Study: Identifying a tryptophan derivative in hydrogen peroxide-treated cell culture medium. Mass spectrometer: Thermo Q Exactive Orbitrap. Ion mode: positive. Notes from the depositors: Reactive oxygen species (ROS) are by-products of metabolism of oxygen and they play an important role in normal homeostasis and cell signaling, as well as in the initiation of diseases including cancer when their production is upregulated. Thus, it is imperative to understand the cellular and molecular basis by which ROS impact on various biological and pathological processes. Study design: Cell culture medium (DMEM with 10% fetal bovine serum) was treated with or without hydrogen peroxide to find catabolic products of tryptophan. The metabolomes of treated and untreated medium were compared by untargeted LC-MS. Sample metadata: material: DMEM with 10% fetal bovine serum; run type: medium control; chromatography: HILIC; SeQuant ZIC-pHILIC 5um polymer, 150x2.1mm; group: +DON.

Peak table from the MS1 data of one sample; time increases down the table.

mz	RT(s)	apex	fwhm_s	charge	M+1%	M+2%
175.0776	1255	3.1e4	31	-	-	-
185.1735	1255	2.3e4	11	-	-	-
212.1514	1259	5.0e4	18	-	-	-
145.1082	1288	4.8e4	24	-	-	-
130.0975	1297	7.2e4	40	-	-	-
138.1053	1300	2.4e4	41	-	-	-
145.0143	1301	2.2e4	40	-	-	-
144.9509	1302	2.3e4	22	-	-	-
118.0977	1304	2.6e4	26	-	-	-
226.1793	1304	2.2e4	530	-	-	-
373.9441	1315	2.2e4	144	-	-	-
139.0500	1316	6.9e4	268	-	-	-
261.1201	1316	2.3e4	166	-	-	-
212.0377	1320	5.5e4	32	-	-	-
133.0971	1324	3.5e4	172	-	-	-
233.9669	1324	2.8e4	199	-	-	-
82.0144	1330	2.3e4	54	-	-	-
144.9509	1337	2.2e4	26	-	-	-
251.9773	1338	2.3e4	191	-	-	-
346.9810	1338	2.3e4	140	-	-	-
256.9826	1338	2.1e4	237	-	-	-
212.0376	1342	5.6e4	28	-	-	-
157.0282	1345	4.5e4	223	-	-	-
299.1091	1345	2.1e4	163	-	-	-
406.6899	1347	4.0e4	128	-	-	-
121.9580	1347	3.8e4	318	-	-	-
213.0728	1350	2.2e4	165	-	-	-
124.0412	1352	1.2e5	17	-	-	-
116.0021	1352	8.0e4	254	-	-	-
100.0248	1352	4.7e4	122	-	-	-
397.1829	1352	2.5e4	115	-	-	-
301.1461	1356	4.9e4	177	-	-	-
250.0502	1359	1.4e5	206	1	8	-
406.1882	1359	1.3e5	172	-	-	-
143.0483	1359	4.2e4	243	-	-	-
82.0144	1361	2.3e4	48	-	-	-
212.0391	1362	5.6e4	19	-	-	-
212.1514	1366	5.4e4	40	-	-	-
274.9932	1367	2.4e4	200	-	-	-
197.0164	1369	1.1e5	268	-	-	-
250.9934	1369	2.2e4	129	-	-	-
124.0413	1377	9.5e4	19	-	-	-
378.8995	1378	2.8e4	169	-	-	-
212.1495	1381	4.5e4	8	-	-	-
292.0741	1387	4.8e4	112	-	-	-
209.0681	1390	2.2e4	157	-	-	-
273.9591	1391	2.6e4	212	-	-	-
351.9363	1392	3.2e4	158	-	-	-
274.9432	1392	2.3e4	166	-	-	-
193.0943	1394	6.1e4	194	1	12	-
375.9363	1394	3.1e4	166	-	-	-
82.0144	1394	2.1e4	24	-	-	-
374.9024	1395	4.1e4	154	-	-	-
236.0721	1395	3.2e4	212	-	-	-
144.9509	1396	2.1e4	84	-	-	-
198.0004	1401	8.3e4	243	-	-	-
174.0006	1401	3.9e4	171	-	-	-
297.9592	1401	3.8e4	223	-	-	-
418.8920	1406	2.6e4	157	-	-	-
157.1697	1412	8.7e4	125	-	-	-
121.9663	1412	3.5e4	251	-	-	-
145.0134	1413	2.3e4	75	-	-	-
222.9648	1422	2.1e4	33	-	-	-
181.9385	1424	5.3e4	32	-	-	-
183.9388	1426	2.1e4	22	-	-	-
124.0412	1430	7.9e4	21	-	-	-
296.9251	1440	2.9e4	83	-	-	-
124.0413	1444	7.7e4	19	-	-	-
120.0238	1445	8.2e4	140	-	-	-
96.9577	1446	9.3e4	315	-	-	-
219.9821	1446	3.0e4	141	-	-	-
119.0397	1448	2.7e5	175	-	-	-
164.9203	1448	9.6e4	71	-	-	-
124.0414	1451	8.1e4	14	-	-	-
218.9483	1451	2.5e4	55	-	-	-
204.9125	1453	6.6e4	64	-	-	-
137.9837	1458	1.5e5	260	-	-	-
78.9563	1458	4.2e4	31	-	-	-
601.2856	1458	2.6e4	25	-	-	-
140.9712	1461	1.9e5	17	-	-	-
144.9273	1461	1.9e5	25	-	-	-
120.9724	1461	1.3e5	127	-	-	-
186.9436	1463	2.2e5	64	-	-	-
162.9288	1463	1.8e5	90	-	-	-
600.2821	1463	1.4e5	27	-	-	-
582.2715	1463	1.2e5	57	-	-	-
203.9551	1463	8.4e4	104	-	-	-
136.9497	1463	6.4e4	71	-	-	-
206.9425	1463	5.9e4	15	-	-	-
164.9299	1463	5.3e4	12	-	-	-
296.0507	1463	5.3e4	16	-	-	-
178.0349	1463	2.4e4	6	-	-	-
107.9671	1463	2.4e4	7	-	-	-
268.8923	1465	2.3e5	20	-	-	-
308.8847	1465	9.0e4	20	-	-	-
374.8563	1465	8.5e4	40	-	-	-
250.8907	1465	6.5e4	14	-	-	-
132.9647	1465	6.0e4	261	-	-	-
286.9270	1465	5.3e4	12	-	-	-
270.8839	1465	4.9e4	12	-	-	-
186.9114	1465	3.8e4	12	-	-	-
440.8284	1465	3.4e4	8	-	-	-
414.8488	1465	3.3e4	16	-	-	-
292.9072	1467	1.2e5	16	-	-	-
226.9356	1467	1.1e5	14	-	-	-
358.8789	1467	7.4e4	12	-	-	-
252.9149	1467	7.3e4	12	-	-	-
312.9065	1467	5.4e4	18	-	-	-
226.9038	1467	5.3e4	39	-	-	-
334.8639	1467	4.1e4	14	-	-	-
250.9324	1467	3.9e4	16	-	-	-
405.1984	1467	3.3e4	14	-	-	-
84.0561	1467	3.0e4	8	-	-	-
128.5485	1469	8.2e4	37	-	-	-
129.3599	1469	6.9e4	36	-	-	-
461.6226	1469	5.6e4	19	-	-	-
539.8455	1471	2.7e5	28	-	-	-
129.0062	1471	1.8e5	15	-	-	-
560.3565	1471	1.0e5	19	2	44	-
381.0317	1471	9.5e4	19	-	-	-
253.9309	1471	8.2e4	27	-	-	-
279.2506	1471	7.3e4	30	-	-	-
538.3747	1471	6.5e4	24	-	-	-
128.8506	1471	5.5e4	23	-	-	-
210.9421	1471	4.6e4	21	-	-	-
172.1520	1471	4.3e4	19	-	-	-
488.8420	1471	4.0e4	12	-	-	-
115.4034	1471	3.7e4	34	-	-	-
622.3564	1473	2.4e5	19	2	79	-
435.8541	1473	2.2e5	21	-	-	-
466.8544	1473	1.8e5	20	-	-	-
455.8629	1473	1.8e5	21	-	-	-
718.8008	1473	1.8e5	22	-	-	-
697.3204	1473	1.4e5	22	-	-	-
645.8098	1473	1.4e5	19	-	-	-
319.0021	1473	1.3e5	26	-	-	-
739.3110	1473	1.1e5	20	-	-	-
340.9942	1473	9.6e4	19	-	-	-
870.7006	1473	8.5e4	20	-	-	-
254.9318	1473	7.8e4	24	-	-	-
279.2479	1473	7.1e4	30	-	-	-
904.7662	1473	6.8e4	31	-	-	-
157.0773	1473	6.4e4	32	-	-	-
403.0284	1473	6.3e4	27	-	-	-
708.3107	1473	6.1e4	27	-	-	-
865.2845	1473	5.8e4	30	-	-	-
88.3558	1473	5.7e4	31	-	-	-
527.1003	1473	5.6e4	21	-	-	-
69.8120	1473	4.9e4	28	-	-	-
310.8760	1473	4.5e4	14	-	-	-
972.7509	1473	3.7e4	24	-	-	-
698.7661	1475	2.7e5	19	-	-	-
506.8725	1475	2.7e5	27	-	-	-
664.3476	1475	2.7e5	17	2	68	-
274.9934	1475	2.3e5	22	-	-	-
603.8185	1475	2.0e5	15	-	-	-
742.7549	1475	1.9e5	22	-	-	-
916.2934	1475	1.9e5	17	-	-	-
190.9532	1475	1.9e5	34	-	-	-
413.8590	1475	1.8e5	26	-	-	-
770.3118	1475	1.5e5	23	2	95	-
296.8257	1475	1.5e5	31	-	-	-
625.8007	1475	1.5e5	22	-	-	-
297.0116	1475	1.4e5	21	-	-	-
318.7973	1475	1.3e5	28	-	-	-
398.8837	1475	1.2e5	21	-	-	-
317.9150	1475	9.4e4	14	-	-	-
549.3651	1475	9.0e4	25	-	-	-
970.7471	1475	8.8e4	21	-	-	-
380.7658	1475	8.1e4	29	-	-	-
572.8182	1475	8.0e4	22	-	-	-
381.0358	1475	7.9e4	27	-	-	-
908.7459	1475	7.8e4	12	-	-	-
980.2666	1475	7.8e4	21	-	-	-
94.0455	1475	7.1e4	31	-	-	-
128.5519	1475	7.1e4	29	-	-	-
129.3566	1475	6.3e4	17	-	-	-
888.7375	1475	6.0e4	21	-	-	-
464.7006	1475	5.8e4	27	-	-	-
100.5292	1475	5.6e4	28	-	-	-
402.7359	1475	5.5e4	27	-	-	-
212.8791	1475	5.2e4	30	-	-	-
941.7185	1475	4.6e4	12	-	-	-
688.3026	1475	4.6e4	12	-	-	-
106.9518	1475	4.4e4	33	-	-	-
749.8008	1477	2.7e5	19	-	-	-
844.7739	1477	2.6e5	21	-	-	-
634.8181	1477	2.6e5	19	-	-	-
812.3029	1477	2.4e5	14	-	-	-
927.2843	1477	2.4e5	19	2	73	-
147.9978	1477	2.4e5	32	-	-	-
999.7738	1477	2.4e5	19	-	-	-
550.8366	1477	2.3e5	17	-	-	-
948.7642	1477	2.3e5	20	-	-	-
790.3210	1477	2.1e5	20	2	81	-
104.0085	1477	2.0e5	35	-	-	-
359.2390	1477	2.0e5	23	1	21	-
625.7870	1477	2.0e5	14	-	-	-
874.3028	1477	1.9e5	21	2	68	-
656.8005	1477	1.9e5	18	-	-	-
